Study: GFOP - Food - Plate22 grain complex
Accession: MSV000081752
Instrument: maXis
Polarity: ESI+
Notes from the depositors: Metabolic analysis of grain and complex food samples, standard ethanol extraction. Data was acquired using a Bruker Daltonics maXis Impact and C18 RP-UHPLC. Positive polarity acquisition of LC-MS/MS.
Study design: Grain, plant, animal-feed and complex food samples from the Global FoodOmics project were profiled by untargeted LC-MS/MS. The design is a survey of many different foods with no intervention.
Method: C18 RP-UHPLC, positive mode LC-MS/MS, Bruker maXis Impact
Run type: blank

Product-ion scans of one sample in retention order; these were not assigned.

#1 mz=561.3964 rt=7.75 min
561.3971 999

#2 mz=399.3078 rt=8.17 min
125.0002 19
313.1895 19
321.2148 41
331.2182 23
339.2223 104
340.2283 29
357.2339 32
399.3077 999

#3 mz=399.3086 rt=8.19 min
175.0174 83
231.0771 74
339.2244 194
340.2285 56
357.2321 68
399.3074 999

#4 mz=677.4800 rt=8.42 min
576.5056 54
577.5223 110
677.4830 999

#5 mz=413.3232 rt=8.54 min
339.2193 124
357.2341 31
413.3244 999

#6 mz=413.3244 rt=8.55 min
321.2104 42
339.2191 151
357.2351 84
413.3238 999

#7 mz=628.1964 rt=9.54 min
73.0482 33
149.0449 57
167.0565 84
223.0633 480
224.0628 121
225.0450 219
226.0431 89
227.0366 32
239.0966 58
266.9978 174
281.0499 111
285.0100 436
286.0081 129
287.0054 45
297.0849 39
299.0625 657
300.0620 192
301.0599 67
303.0228 52
341.0176 62
355.0103 33
355.0701 999
356.0694 310
357.0675 148
359.0292 373
360.0288 74
361.0289 60
371.1028 229
372.0986 67
373.0851 87
429.0915 94
430.0882 46
431.0837 29
625.0465 50

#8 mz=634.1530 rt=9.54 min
302.0569 62
357.0696 139
358.0634 129
361.0258 77
634.1509 999

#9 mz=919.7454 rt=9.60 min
261.2166 28
263.2367 25
319.2251 44
598.4879 25
599.4985 22
600.5048 26
601.5147 37
602.5223 34
603.5332 36
625.5108 35
637.4814 53
638.4893 35
639.5019 33
723.4941 29
782.5690 106
783.5635 51
784.5667 31
917.7264 99
919.7382 999

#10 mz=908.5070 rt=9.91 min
283.9988 58
289.9804 24
303.9834 57
305.9803 999
306.9821 177
307.9817 39
577.5239 33
599.5024 25
601.5201 29
603.5303 54
604.5418 40
782.5799 21
808.5809 26
905.7499 61
906.5066 26
906.7598 61
908.5093 617

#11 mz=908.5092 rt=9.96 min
104.1066 32
184.0755 29
268.0076 24
283.9921 33
303.9876 42
305.9229 30
305.9804 999
306.9843 150
307.9767 35
597.4759 22
603.5312 38
604.5378 27
628.2532 21
905.7606 75
906.5281 21
906.7729 77
908.5112 548

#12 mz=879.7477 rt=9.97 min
121.0981 43
135.1156 70
137.1278 48
146.9850 51
247.2368 41
261.2245 61
265.2408 58
268.0055 51
282.0056 45
283.0191 88
283.9982 95
303.9869 46
305.9812 566
306.9831 51
339.2806 41
504.3463 53
506.4268 43
523.4516 77
524.4540 42
525.4627 58
541.4590 63
577.5238 55
578.5262 41
597.4951 262
598.4992 155
599.5034 91
601.5153 66
602.5421 44
603.5358 70
613.4908 47
625.5155 60
767.6359 45
808.5906 60
809.5944 95
877.7199 46
879.7459 999

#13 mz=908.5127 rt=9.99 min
104.1070 32
303.9846 66
305.9812 999
306.9775 115
307.9842 52
313.2737 20
597.4854 21
603.5301 41
604.5375 29
628.2752 21
905.7547 47
906.5188 30
906.7572 27
908.5087 439

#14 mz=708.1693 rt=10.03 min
225.0639 42
227.0431 34
287.0055 48
299.0642 45
300.0642 39
301.0583 54
355.0729 51
356.0733 67
357.0657 81
358.0730 60
359.0651 42
361.0263 54
578.5279 55
579.5294 41
708.1706 999

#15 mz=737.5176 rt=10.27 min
99.0828 241
117.0906 693
157.1214 354
166.1279 306
175.1319 547
184.0724 999
186.1292 191
215.1478 310
233.1810 302
380.2462 239
409.2674 269
409.7624 228
410.2689 291
416.2636 308
438.2852 402
438.7880 217
447.2962 487
454.9653 206
467.3151 195
493.3231 278
496.3365 369
505.3284 278
525.3554 276
525.8535 261
554.3745 300
554.8796 239
583.3915 334
599.4983 200
601.5228 306
612.4125 280
612.9271 352
621.4052 276
641.4373 332
699.4774 228
734.5580 267
737.5086 393

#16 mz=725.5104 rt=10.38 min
95.0891 59
99.0802 106
108.0865 197
115.0746 152
117.0897 327
137.1073 118
148.9980 351
157.1245 109
175.1345 133
186.1215 61
215.1416 73
233.1769 217
265.2529 129
266.2551 70
339.2917 85
371.2440 86
429.2806 117
438.2883 67
447.2925 68
467.3099 121
505.3334 75
525.3609 77
545.3530 60
551.5026 74
577.5181 145
599.4999 247
600.5057 105
601.5159 89
602.5270 100
603.5369 999
604.5379 241
625.5152 275
626.5228 158
679.4670 86
723.4854 143
725.5136 238

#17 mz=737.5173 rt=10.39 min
108.0846 329
117.0909 888
175.1360 374
184.0721 999
215.1493 465
244.1696 358
351.2281 395
351.7281 325
371.2410 452
389.2608 432
409.2675 658
438.2921 736
447.2929 378
454.9737 728
458.3022 395
467.3047 645
467.8156 354
474.3220 440
493.6616 518
496.3157 358
496.8259 390
505.3349 498
525.3441 814
532.6948 345
554.3669 757
554.8686 341
577.5207 592
583.3933 723
612.4163 489
612.9249 370
641.4353 551
641.9401 469
670.4585 703
670.9632 423
729.5045 530
735.4852 358

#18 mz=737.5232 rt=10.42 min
117.0911 481
175.1349 524
184.0724 766
186.1219 465
195.1467 413
313.2003 508
380.7454 439
389.2435 396
409.2627 488
415.9417 367
438.2874 999
447.2954 331
467.2951 383
487.3324 478
496.3339 865
525.3453 514
525.8590 822
554.3702 773
554.8728 373
555.3854 403
563.3763 288
564.3792 301
578.5198 291
583.3911 485
583.8896 678
612.4247 603
612.9160 422
621.4174 341
623.4996 406
641.4158 377
641.9395 350
670.4581 439
670.9561 619
679.4573 282
699.4706 400
735.4949 485

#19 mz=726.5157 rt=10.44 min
99.0814 55
108.0859 159
115.0769 70
117.0918 139
120.9693 84
121.0993 85
148.9975 333
166.1283 78
175.1335 185
195.1499 65
215.1491 66
233.1738 91
265.2531 135
339.2942 71
380.2451 58
409.2677 64
467.3038 66
496.3257 54
505.3381 71
525.3545 76
551.5024 75
554.3785 72
577.5172 153
583.3865 80
599.4924 165
601.5251 63
602.5192 65
603.5355 999
604.5390 333
612.4023 87
625.5163 183
626.5179 85
641.4403 73
679.4735 54
723.5027 105
726.5115 87

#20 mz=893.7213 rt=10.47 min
186.1232 16
261.2206 20
263.2377 20
279.2310 16
293.2102 16
339.2916 20
574.4991 28
575.4927 27
576.4968 16
577.5165 35
591.5016 20
599.5052 38
600.5049 21
601.5150 35
602.5236 22
603.5233 25
611.4695 35
613.4813 82
614.4907 20
615.4938 40
616.5035 31
617.5007 15
626.5284 20
637.4827 33
638.4817 17
725.5178 23
726.5073 15
853.7181 29
854.7307 26
891.7052 72
893.7186 999

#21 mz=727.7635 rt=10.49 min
95.0874 72
108.0860 168
115.0750 74
117.0926 122
137.1058 88
148.9964 332
149.1334 72
157.1250 90
166.1278 140
175.1337 153
183.0416 105
186.1229 84
233.1774 113
265.2539 152
339.2897 108
389.2473 87
409.2656 94
429.2829 98
438.2889 73
447.2953 108
467.3123 162
487.3192 62
496.3307 146
505.3366 79
525.3501 71
563.3737 87
577.5148 119
583.8893 65
599.5016 170
601.5188 69
603.5372 999
604.5406 594
605.5417 121
641.4257 74
670.4623 70
725.5125 217

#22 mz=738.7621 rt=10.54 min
87.0461 39
99.0806 51
108.0884 54
117.0899 87
175.1312 95
215.1439 37
225.0395 39
233.1726 55
244.1633 38
247.8318 45
299.0657 69
351.2242 59
371.2419 52
380.2467 72
389.2529 61
409.2614 64
409.7653 41
435.2833 64
438.2904 72
467.3087 128
496.3282 81
496.8354 41
525.3514 102
525.8546 99
532.0153 39
554.3751 80
554.8766 74
583.3874 62
601.5261 38
623.5023 53
641.4326 81
641.9374 72
670.4554 84
670.9615 56
728.5005 50
738.7559 999

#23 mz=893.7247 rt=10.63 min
261.2234 20
277.2136 19
279.2389 24
319.2258 21
339.2863 21
571.4711 44
572.4786 23
591.5058 17
599.5059 61
600.4927 18
601.5204 50
603.5396 41
604.5354 18
611.4707 47
612.4601 22
613.4771 40
614.4935 21
615.5020 76
616.5063 37
625.5106 19
637.4813 20
671.4711 17
723.4755 18
725.5084 25
726.5181 23
814.5252 20
853.7338 28
854.7255 28
855.7510 17
891.7048 123
893.7217 999

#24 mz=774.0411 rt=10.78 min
115.0759 538
117.0916 937
137.1047 451
157.1210 448
176.1324 313
184.0805 393
186.1237 513
195.0052 985
233.1743 513
339.2824 331
371.2451 313
389.2489 341
395.2491 389
396.9228 513
415.9375 327
438.2949 503
454.9622 334
467.3098 513
511.3353 351
525.8514 438
526.3538 358
547.3708 365
569.3681 407
577.5143 393
583.3917 448
603.5431 989
604.5397 713
612.4180 561
631.5649 999
632.5701 531
641.9374 317
670.4555 523
699.4743 324
738.7540 596
771.5234 506
772.5391 500

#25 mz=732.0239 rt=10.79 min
108.0855 99
117.0920 155
137.1067 93
175.1376 98
183.0417 102
186.1248 137
233.1737 135
265.2522 119
339.2874 108
380.2437 106
380.7481 104
389.2523 98
409.2675 247
415.9405 189
435.2870 160
438.2909 192
438.7852 94
447.2928 157
454.9702 152
467.3129 114
467.8124 129
473.9784 154
474.3189 102
493.3274 104
493.6678 97
496.3297 143
505.3306 144
525.3526 146
554.3705 203
583.3917 122
583.8957 124
603.5349 999
604.5389 476
612.4197 112
621.4216 91
641.4359 153

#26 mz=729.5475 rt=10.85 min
108.0858 399
117.0926 328
137.1064 259
148.9983 284
157.1242 158
166.1275 254
175.1322 398
186.1230 286
233.1738 220
265.2528 223
313.2011 180
339.2870 186
342.2204 213
371.2399 206
389.2496 196
409.2662 335
415.9417 170
435.2815 177
438.2846 236
438.7926 179
447.2933 368
467.3094 368
496.3304 238
496.8344 243
505.3355 284
525.3491 302
554.3706 240
554.8785 167
583.3927 322
583.8916 208
603.5341 999
604.5381 517
612.4166 243
621.4209 197
641.9337 167
670.4539 184

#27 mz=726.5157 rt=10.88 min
99.0815 115
108.0857 349
115.0763 100
117.0919 230
137.1063 176
148.9966 399
166.1290 125
175.1317 187
186.1249 123
195.1486 109
233.1751 135
255.1568 88
265.2542 170
371.2406 99
409.2700 108
409.7656 95
438.2844 112
447.2947 133
467.3062 146
487.3242 96
496.3311 182
505.3391 118
525.3558 183
563.3784 90
577.5251 164
583.3970 115
599.5031 202
601.5138 98
603.5356 999
604.5358 332
621.4174 96
625.5165 234
626.5146 142
723.4880 147
724.4999 137
726.5096 106

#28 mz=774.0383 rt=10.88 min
115.0759 501
117.0918 495
149.0008 305
157.1222 319
172.1095 435
175.1327 730
195.0015 992
233.1770 369
265.2473 342
380.2395 601
415.7639 408
429.2776 369
438.2909 342
447.2834 475
453.2906 438
467.3145 571
467.8112 398
477.3065 329
493.9996 299
496.3330 345
511.3318 544
525.3452 379
554.3761 345
583.3944 422
584.4022 319
598.4012 402
602.5264 342
603.5334 999
604.5357 591
631.5638 783
656.4526 332
670.4501 325
685.4579 379
738.5038 435
771.5128 601
772.5254 382

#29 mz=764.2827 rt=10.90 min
99.0808 50
108.0859 127
117.0906 107
125.0012 44
137.1076 48
157.1239 40
175.1319 112
184.0733 999
185.0778 112
195.1500 45
233.1760 47
291.2141 38
313.1998 35
371.2425 41
380.2484 38
409.2654 51
424.2744 45
438.2875 45
447.2896 47
467.3127 61
467.8077 50
489.3199 43
496.3388 40
505.3329 42
525.3458 53
577.5197 133
578.5251 53
583.3951 65
603.5292 37
612.4185 49
641.4322 52
699.4809 37
699.9845 45
760.5750 39
761.5887 71
764.2734 320

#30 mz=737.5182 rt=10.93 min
117.0910 992
175.1344 689
313.1999 480
351.2225 460
371.2433 517
380.2460 675
409.2660 727
416.2736 507
438.2875 879
438.7967 569
454.9656 415
467.3104 752
467.8099 517
473.9814 401
474.3125 496
493.3308 455
496.3308 779
496.8269 485
505.3344 424
512.6774 559
525.3493 908
525.8622 519
554.3698 734
554.8747 718
583.3915 990
583.8909 512
612.4167 999
612.9197 437
641.4362 886
641.9337 559
670.4572 462
670.9529 523
699.4642 442
699.9771 550
735.4913 510
737.5112 419

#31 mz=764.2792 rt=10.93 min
99.0827 56
108.0873 89
115.0741 60
117.0908 268
137.1077 75
166.1281 53
175.1331 135
184.0735 999
185.0737 51
186.1201 70
215.1471 57
233.1772 119
366.2246 47
409.2681 50
411.2674 49
429.2863 71
431.2814 89
435.2843 59
438.2872 72
493.6700 49
525.3405 80
525.8481 59
539.3631 54
554.3765 74
554.8790 91
577.5205 124
578.5265 48
583.4007 76
603.5352 59
604.5382 49
641.9339 50
656.4407 50
670.4496 59
760.5850 70
761.5911 93
764.2759 515

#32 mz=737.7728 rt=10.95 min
117.0906 628
175.1328 977
351.2273 416
380.2436 413
389.2557 595
409.2599 371
429.2802 396
438.2851 645
438.7887 665
447.2945 449
454.9688 418
467.3091 842
467.8115 466
468.3117 385
473.9767 365
496.3313 986
496.8358 416
505.3373 433
525.3502 864
525.8491 471
554.3684 999
554.8718 504
583.3914 796
583.8990 526
612.4117 813
612.9149 765
641.4299 725
641.9363 411
642.4348 570
670.4587 521
679.4611 570
699.4803 694
699.9840 513
700.4882 438
728.5049 486
735.4942 360

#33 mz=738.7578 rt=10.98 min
108.0861 32
117.0908 37
157.1234 29
186.1211 53
351.2244 34
380.2482 53
389.2491 34
396.9199 34
409.2691 82
415.9406 59
438.2873 74
447.2950 57
467.3068 68
467.8104 37
473.9806 34
496.3306 73
496.8248 30
513.0150 30
525.3489 65
525.8578 58
554.3790 56
583.3887 94
583.8980 60
584.3896 32
612.4094 72
613.4235 32
621.4196 30
641.4376 65
641.9324 45
642.4374 30
670.4542 74
670.9560 64
679.4650 31
699.4716 48
728.4946 30
738.7568 999

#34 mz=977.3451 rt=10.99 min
99.0799 38
115.0762 41
117.0918 91
175.1320 36
186.1250 37
251.1870 37
380.2433 71
409.2641 49
409.7617 35
438.2874 56
467.3129 63
467.8109 34
496.3251 104
525.3533 78
525.8530 46
554.3696 78
554.8762 39
583.3944 67
612.4119 63
612.9107 54
613.4163 47
625.5149 43
641.9376 62
670.4623 49
670.9587 73
699.4730 69
699.9800 49
728.4942 35
728.9985 52
737.5009 35
749.5125 34
787.0245 39
808.5813 37
853.5894 45
969.6672 68
977.3463 999

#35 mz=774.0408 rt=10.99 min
99.0809 407
108.0872 540
115.0743 320
117.0901 477
157.1048 329
175.1323 429
186.1239 407
195.0034 999
215.1461 429
380.2500 362
389.2462 401
406.9280 320
409.2678 528
424.2676 383
435.2870 477
447.2894 341
454.9672 504
467.3110 392
467.8135 465
483.9799 480
525.3405 374
525.8589 404
554.3789 525
569.8752 341
583.4001 323
583.8940 326
603.5334 447
604.5363 335
656.4449 350
670.4559 332
670.9573 341
714.4851 447
739.0161 380
771.2679 335
771.5112 845
772.5383 314

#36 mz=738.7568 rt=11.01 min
117.0914 42
157.1037 40
175.1336 40
186.1240 48
351.7256 28
371.2429 38
380.2445 47
389.2489 29
409.2653 89
409.7696 32
415.9359 29
438.2880 87
447.2968 57
467.3124 76
467.8126 52
474.3188 32
496.3306 62
496.8387 30
505.3365 49
525.3486 75
525.8608 38
554.3693 86
554.8735 59
583.3961 104
583.8921 52
612.4142 73
612.9166 58
641.4262 31
641.9350 47
670.4557 51
670.9496 37
679.4609 32
699.9758 47
728.4976 36
728.9987 30
738.7568 999

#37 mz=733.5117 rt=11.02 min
117.0927 542
175.1311 493
186.1249 413
233.1766 364
351.2236 372
380.2478 448
409.2668 999
415.9395 434
429.2847 355
435.2888 491
438.2881 914
438.7891 597
447.2915 512
454.9703 483
455.3033 316
467.3107 669
467.8158 390
473.9795 528
487.3245 319
493.3275 451
493.6586 298
496.3291 718
512.6761 522
513.0134 391
525.3526 754
525.8527 459
554.3720 829
554.8743 389
583.3944 476
604.5370 520
612.4138 524
612.9171 340
641.4343 532
670.4563 431
670.9539 394
699.9730 297

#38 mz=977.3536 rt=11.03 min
99.0812 36
117.0930 42
157.1205 31
175.1332 50
186.1248 55
233.1736 49
409.2637 43
438.2849 35
447.2906 33
467.3091 60
467.8065 44
496.3355 67
525.3469 52
525.8523 49
526.3553 31
554.3719 87
583.4046 38
583.8894 54
584.3956 43
612.4153 39
613.4160 31
621.4162 34
641.4318 56
641.9359 54
670.4503 43
670.9493 44
679.4576 33
699.4792 59
728.4908 41
786.5519 29
808.5889 57
902.0992 34
911.6233 34
917.7263 32
969.6747 29
977.3457 999

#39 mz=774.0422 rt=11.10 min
87.0449 429
117.0911 596
137.1092 658
195.0017 781
233.1801 549
380.2449 421
409.2698 999
424.7755 465
438.2879 614
445.9553 578
447.2940 607
467.3102 781
469.3193 617
473.9833 436
482.3148 465
525.3489 574
540.3572 425
554.3725 785
583.3920 734
583.8973 498
598.3998 770
598.8948 556
603.5457 963
612.4098 537
622.4256 472
627.4269 687
631.5789 454
641.4348 752
641.9350 552
656.9496 432
714.4825 425
738.5040 490
738.7592 890
739.0095 687
771.5103 625
771.7717 738

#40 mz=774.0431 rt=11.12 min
117.0923 420
195.0037 454
215.1427 343
233.1732 374
366.2302 343
409.2672 420
424.2691 392
438.2920 438
445.2894 742
464.9728 435
473.9783 362
474.3265 405
482.3134 496
496.3218 362
503.3269 423
511.8371 362
525.8519 362
540.8605 346
554.3647 999
583.3990 435
583.8917 349
603.5316 668
612.4172 353
627.4164 356
631.5680 395
641.4398 380
641.9371 374
670.4557 445
738.5021 588
739.0109 337
743.5081 478
743.9998 429
771.2590 392
771.5151 588
771.7773 484
772.5258 506
